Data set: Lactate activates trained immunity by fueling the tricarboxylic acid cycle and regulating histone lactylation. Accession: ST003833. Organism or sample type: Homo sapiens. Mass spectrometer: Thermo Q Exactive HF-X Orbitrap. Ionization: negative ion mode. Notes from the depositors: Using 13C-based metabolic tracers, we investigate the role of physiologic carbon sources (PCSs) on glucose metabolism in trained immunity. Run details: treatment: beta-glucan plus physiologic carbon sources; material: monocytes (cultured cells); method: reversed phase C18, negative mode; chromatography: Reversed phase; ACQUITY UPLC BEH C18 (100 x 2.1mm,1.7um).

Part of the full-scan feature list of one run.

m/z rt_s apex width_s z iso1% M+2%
356.940 441 1.0e4 39 - - -
170.944 441 1.0e4 61 - - -
111.020 441 6.7e4 268 - - -
145.051 441 2.8e4 10 - - -
105.019 441 1.9e4 204 - - -
288.127 441 9.7e3 3 - - -
311.186 442 1.3e4 3 - - -
246.153 442 1.2e4 5 - - -
344.896 442 1.1e4 63 - - -
344.154 442 1.0e4 3 - - -
151.026 443 2.9e4 6 - - -
244.101 444 9.2e4 4 1 11 -
329.233 445 1.9e5 3 1 19 -
565.126 445 1.3e4 3 - - -
292.834 445 1.1e4 2 - - -
356.171 445 2.4e5 4 1 15 2
220.147 445 1.8e5 4 - - -
73.295 445 1.8e5 3 - - -
609.342 445 1.5e5 3 1 31 7
429.150 445 1.4e5 5 1 19 -
351.134 445 1.2e5 5 1 18 34
73.296 445 5.5e4 3 - - -
497.137 445 4.0e4 5 1 23 -
73.546 445 3.6e4 4 - - -
383.145 445 3.1e4 5 1 25 -
451.132 445 2.8e4 5 1 24 -
377.158 445 2.8e4 5 - - -
419.122 445 2.6e4 5 1 22 34
294.168 445 2.3e4 3 - - -
677.331 445 2.3e4 3 1 30 -
150.056 445 1.9e4 434 - - -
192.116 445 1.7e4 3 - - -
237.113 445 1.6e4 4 - - -
315.157 445 1.5e4 5 - - -
491.121 445 1.4e4 5 - - -
461.087 445 1.4e4 5 - - -
337.183 445 1.4e4 3 - - -
71.014 445 1.4e4 8 - - -
419.048 445 1.4e4 3 - - -
155.108 445 1.2e4 3 - - -
73.547 445 1.2e4 3 - - -
73.295 446 1.6e5 2 - - -
294.169 446 1.9e4 3 - - -
407.168 446 1.9e4 5 - - -
393.100 446 1.6e4 5 - - -
519.119 446 1.6e4 6 - - -
423.134 446 1.3e4 4 - - -
134.865 446 1.0e4 28 - - -
309.171 446 3.3e4 6 1 17 -
118.041 446 1.8e4 395 - - -
151.061 446 1.2e4 36 - - -
126.905 447 1.4e4 31 - - -
291.795 447 1.2e4 4 - - -
487.109 447 1.2e4 5 - - -
294.566 447 1.1e4 4 - - -
122.025 447 7.9e4 13 - - -
193.087 447 6.3e4 4 1 11 -
293.205 447 1.9e4 5 - - -
297.047 448 3.9e4 4 - - -
145.051 448 2.9e4 4 - - -
241.144 448 1.1e4 9 - - -
137.991 449 1.3e4 129 - - -
108.996 449 5.3e4 109 - - -
121.944 449 2.0e4 11 - - -
239.129 450 2.1e5 4 1 13 -
195.139 450 6.2e4 4 1 12 -
279.160 450 1.3e4 3 - - -
104.954 451 4.1e4 81 - - -
102.957 451 1.2e5 15 - - -
143.916 451 1.6e4 53 - - -
426.145 452 7.9e4 3 1 21 -
416.116 452 4.0e4 3 1 17 34
248.097 452 9.8e3 3 - - -
129.976 452 8.4e4 7 - - -
145.051 452 3.2e4 8 - - -
326.930 452 2.2e4 48 - - -
533.311 452 2.1e4 3 1 30 -
132.868 452 1.6e4 79 - - -
531.295 452 1.2e4 2 - - -
443.135 452 1.2e4 4 - - -
321.147 452 9.8e3 4 - - -
94.925 453 1.8e4 67 - - -
282.936 453 1.6e4 47 - - -
286.937 453 3.3e4 48 - - -
94.981 454 3.3e4 177 - - -
394.917 454 1.3e4 49 - - -
343.170 454 1.0e4 3 - - -
354.925 455 1.8e4 38 - - -
309.171 456 1.5e5 3 1 22 -
110.976 456 9.9e4 3 - - -
129.976 456 8.1e4 53 - - -
351.218 456 2.8e4 9 1 26 -
223.134 456 2.4e4 3 - - -
377.158 456 9.6e3 4 - - -
574.279 457 2.2e4 4 1 31 -
420.250 457 4.8e4 4 1 24 -
374.245 457 3.1e4 3 1 25 -
437.240 457 1.7e4 3 - - -
325.202 458 1.9e4 4 - - -
295.183 458 1.3e4 11 - - -
211.134 458 1.1e4 4 - - -
258.117 459 1.2e4 4 - - -
297.047 459 1.1e5 4 - - -
96.960 459 5.0e4 175 - - -
298.046 459 2.5e4 3 - - -
278.143 459 2.3e4 3 - - -
299.044 459 1.9e4 3 - - -
285.207 459 1.8e4 7 - - -
349.202 459 1.7e4 4 - - -
315.057 459 1.3e4 3 - - -
240.160 459 1.3e4 4 - - -
351.034 459 1.3e4 3 - - -
301.121 460 2.0e5 3 1 14 -
353.233 460 1.6e5 5 1 20 -
292.192 460 8.1e4 4 1 16 -
373.202 460 1.2e4 5 - - -
406.184 460 1.1e4 4 - - -
267.160 460 1.0e4 5 - - -
355.187 460 1.7e5 5 1 16 -
375.217 460 3.1e4 24 1 23 -
586.375 460 2.6e4 5 1 42 -
84.551 460 2.6e4 5 - - -
382.223 460 1.6e4 3 - - -
343.212 460 1.3e4 4 - - -
82.044 460 9.6e3 3 - - -
110.976 461 1.3e5 10 - - -
215.165 461 7.0e4 4 1 10 -
201.150 461 2.2e4 5 - - -
393.228 461 1.7e4 12 - - -
223.028 461 2.2e5 2 1 7 13
119.035 461 4.1e4 59 - - -
220.147 461 1.0e4 7 - - -
270.207 462 3.2e4 4 1 17 -
240.059 462 1.3e5 3 1 6 5
257.176 462 7.4e4 5 1 17 -
224.028 462 4.7e4 3 - - -
249.149 462 1.5e4 4 - - -
127.077 462 9.9e3 8 - - -
128.035 463 4.8e4 290 - - -
333.207 463 1.0e4 8 - - -
648.297 463 1.0e4 3 - - -
258.942 463 3.1e4 49 - - -
281.137 463 2.4e4 3 - - -
329.233 464 4.0e4 4 1 22 -
241.181 464 1.5e4 17 - - -
157.123 465 4.4e4 3 - - -
355.249 466 3.1e4 8 - - -
259.191 466 2.1e4 4 - - -
309.207 466 1.3e4 14 - - -
319.191 466 1.6e4 9 - - -
321.077 467 1.2e4 4 - - -
145.051 467 3.1e4 12 - - -
440.229 467 1.8e4 6 1 28 -
389.210 467 1.6e4 5 - - -
110.976 467 1.1e5 3 - - -
102.957 468 1.0e5 6 - - -
416.229 468 1.9e4 5 - - -
421.220 468 1.6e4 5 1 30 -
237.149 468 3.8e4 4 1 18 -
297.047 468 2.8e4 4 - - -
271.191 470 2.9e4 4 1 20 -
200.012 470 7.7e4 4 1 10 31
199.134 471 2.4e4 4 - - -
277.144 471 3.3e4 4 1 13 -
331.249 471 1.3e4 3 - - -
110.976 471 1.2e5 2 - - -
425.103 471 6.0e4 4 1 26 -
354.192 472 1.0e4 4 - - -
220.853 472 1.0e4 32 - - -
145.051 472 2.8e4 3 - - -
285.207 472 1.3e4 4 - - -
146.966 473 1.1e5 6 - - -
99.006 473 2.7e4 88 - - -
110.976 474 1.3e5 6 - - -
102.957 474 1.2e5 64 - - -
239.165 474 1.2e4 4 - - -
226.966 474 1.6e4 82 - - -
350.923 474 1.1e4 33 - - -
254.926 474 1.2e4 57 - - -
287.222 475 1.9e4 4 1 22 -
298.935 475 1.0e4 49 - - -
119.035 475 3.8e4 10 - - -
218.963 475 1.9e4 46 - - -
353.233 476 1.6e5 3 1 22 -
146.966 476 8.8e4 7 - - -
514.284 476 4.8e4 4 1 23 -
145.051 476 2.9e4 2 - - -
151.026 476 1.9e4 7 - - -
152.978 476 3.3e4 87 - - -
258.117 476 1.4e4 3 - - -
122.025 477 7.2e4 13 - - -
235.083 477 1.5e4 4 - - -
377.233 477 2.0e5 4 1 22 2
429.205 477 1.2e4 4 - - -
439.233 478 9.7e3 4 - - -
379.249 478 4.3e4 9 1 22 8
305.176 479 2.4e4 4 - - -
249.149 479 1.3e4 4 - - -
100.934 479 5.7e4 25 - - -
301.121 479 3.1e4 4 1 16 -
